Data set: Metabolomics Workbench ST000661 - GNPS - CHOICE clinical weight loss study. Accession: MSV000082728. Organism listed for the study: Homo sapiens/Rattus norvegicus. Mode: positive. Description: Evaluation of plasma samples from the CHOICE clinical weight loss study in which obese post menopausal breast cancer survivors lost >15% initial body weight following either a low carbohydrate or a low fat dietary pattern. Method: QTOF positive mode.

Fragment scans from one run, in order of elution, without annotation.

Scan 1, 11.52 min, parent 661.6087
# mass|abundance
109.1033|1
195.0330|1
201.1898|1
265.2612|1
467.3863|1
661.6130|100

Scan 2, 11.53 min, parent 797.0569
# mass|abundance
217.0192|2
324.9084|1
340.9021|3
411.0495|3
427.0121|11
445.0283|2
496.4516|2
497.4379|1
500.9218|4
516.9277|2
523.4744|32
551.5031|18
560.9892|3
579.5498|1
601.1068|2
603.0298|100
621.0406|2
797.0588|64

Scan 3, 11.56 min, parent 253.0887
# mass|abundance
59.0645|47
88.9385|3
114.9533|3
116.9688|83
134.9788|7
152.9893|3
195.0365|100
253.0894|10

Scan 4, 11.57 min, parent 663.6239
# mass|abundance
123.1167|1
239.2369|1
327.0779|1
383.1397|1
439.1995|5
495.2652|14
551.3318|14
607.3915|17
661.5433|1
661.5760|1
663.6296|100

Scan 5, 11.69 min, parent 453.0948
# mass|abundance
217.0187|32
259.0654|100
453.0939|27

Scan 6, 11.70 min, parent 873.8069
# mass|abundance
263.2381|3
573.4894|9
574.4922|17
575.5035|53
576.5070|100
577.5186|3
578.5290|4
599.5040|27
600.5073|60
601.5218|7
602.5217|18
617.5148|3
838.7300|3
856.7464|41
871.0030|3

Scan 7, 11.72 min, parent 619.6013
# mass|abundance
57.0419|1
71.0880|1
85.1027|1
195.0361|1
617.5862|1
617.6509|1
619.6014|100

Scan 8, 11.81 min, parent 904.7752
# mass|abundance
575.4989|3
577.5149|4
601.5185|3
602.5250|7
603.5331|52
604.5384|31
605.5445|100
606.5523|6
607.5615|12
613.4830|3
622.4932|3
624.5035|6
631.5637|6
853.7357|4
887.8015|5
901.8653|4

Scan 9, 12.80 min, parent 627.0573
# mass|abundance
217.0178|16
239.0000|100
348.8748|2
393.0362|38
411.0461|2
433.0287|75
450.9792|5
540.8862|2
584.9546|1
609.0475|44
627.0559|21

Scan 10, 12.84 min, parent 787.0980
# mass|abundance
217.0179|4
292.9619|2
377.0620|43
393.0358|87
398.9935|2
411.0482|2
488.9807|1
489.0020|2
518.9303|2
593.0163|3
593.0739|100
609.0517|1
682.9473|2
682.9821|2
704.9967|7
725.0445|2
727.0286|2
742.9785|1
757.0269|3
768.9594|2
769.0400|7
787.1039|52

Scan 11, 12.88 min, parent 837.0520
# mass|abundance
393.0365|12
448.9937|67
467.0023|1
603.0308|2
624.9860|1
643.0211|49
819.0408|100
837.0485|17

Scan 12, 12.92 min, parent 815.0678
# mass|abundance
232.9833|2
324.9070|4
340.9035|1
411.0475|1
427.0117|55
445.0212|4
500.9234|2
516.9212|1
518.9338|1
560.9850|1
603.0297|97
621.0399|100
797.0594|70
815.0695|52

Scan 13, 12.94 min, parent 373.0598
# mass|abundance
116.9685|34
117.9726|7
118.9768|1
177.0208|3
184.8473|4
184.8596|10
195.0355|30
196.0393|19
196.0533|4
197.0421|31
217.0208|6
312.9921|17
331.0111|14
355.0556|2
373.0609|100

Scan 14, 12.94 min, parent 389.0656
# mass|abundance
116.9691|31
134.9789|6
152.9893|3
195.0367|100
329.0072|2
371.0551|17
389.0656|6

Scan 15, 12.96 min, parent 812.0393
# mass|abundance
339.8806|1
441.9855|13
515.8900|3
515.9106|2
531.8932|1
575.9560|2
618.0031|100
812.0324|27

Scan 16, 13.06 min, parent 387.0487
# mass|abundance
114.9528|2
116.9685|31
128.9689|3
132.9629|2
134.9781|4
152.9880|2
156.9996|7
193.0203|26
193.0564|2
195.0357|100
326.9920|2
327.0780|1
351.0295|1
369.0381|29
387.0503|8

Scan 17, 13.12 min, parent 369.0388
# mass|abundance
108.9266|2
114.9496|1
114.9602|2
116.9685|28
128.9666|6
130.9855|6
132.9633|3
134.9773|2
156.9991|15
182.8399|3
193.0218|26
195.0362|60
224.8845|5
308.9822|14
326.9888|40
351.0254|12
369.0391|100

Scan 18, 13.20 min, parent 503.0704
# mass|abundance
59.0637|16
116.9683|21
134.9826|4
152.9923|2
195.0357|100
253.0909|21
309.0396|23
445.0176|7
476.0571|8
503.0682|45

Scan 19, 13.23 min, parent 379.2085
# mass|abundance
101.0643|10
113.1353|7
116.9660|11
127.0845|6
149.0244|100
154.9266|7
195.0371|38
214.9539|47
249.0779|15
254.9912|8
256.9635|13
257.0015|22
258.9396|8
258.9665|13
261.1516|8
274.9965|7
296.1708|10
301.9853|8
318.9500|10
319.0077|8
361.0198|7
379.2140|82

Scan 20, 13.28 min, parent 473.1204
# mass|abundance
116.9700|13
134.9765|1
134.9837|1
195.0362|100
201.0473|2
232.9774|1
237.0834|17
279.0937|81
283.0073|1
304.8687|1
306.8728|3
314.9869|5
338.9310|2
346.9781|2
350.9836|2
390.9681|6
390.9853|2
408.9798|2
412.9261|2
413.0335|3
413.0665|2
473.1152|13

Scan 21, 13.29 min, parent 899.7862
# mass|abundance
599.5068|6
600.5062|23
601.5184|11
602.5239|36
626.5181|1
779.7188|1
837.6648|2
839.7462|1
868.8494|1
881.8392|2
882.7513|16
882.7925|1
899.7891|100

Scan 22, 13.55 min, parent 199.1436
# mass|abundance
54.9900|5
56.9675|2
57.9369|7
71.9548|3
74.0984|2
98.9767|100
114.0322|3
115.0505|5
115.0890|3
126.9685|6
129.1003|5
140.0016|43
140.0408|3
144.9544|2
157.0600|2
157.0938|12
157.9741|23
158.0126|7
180.9773|3
181.0272|2
181.0332|2
199.1440|29

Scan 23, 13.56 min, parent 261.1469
# mass|abundance
59.0641|9
98.9777|100
99.9794|30
140.0001|34
140.9621|12
141.0038|16
155.1056|7
158.9692|19
158.9972|47
159.0326|30
160.0394|21
178.0629|34
193.0244|8
200.9730|25
201.0172|13
201.0420|36
201.0619|10
219.1224|13
220.0975|15
226.1472|13
243.1309|7
261.1445|37

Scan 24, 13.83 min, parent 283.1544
# mass|abundance
85.0452|2
96.9517|7
98.0248|1
102.9696|1
114.9625|100
140.0702|2
157.0308|2
171.0244|28
181.0617|5
182.0841|4
195.0331|4
200.0883|3
200.9734|4
217.0142|2
223.1076|4
224.1085|1
227.0862|24
241.0852|2
241.1170|4
241.1562|6
265.1812|2
283.1524|30
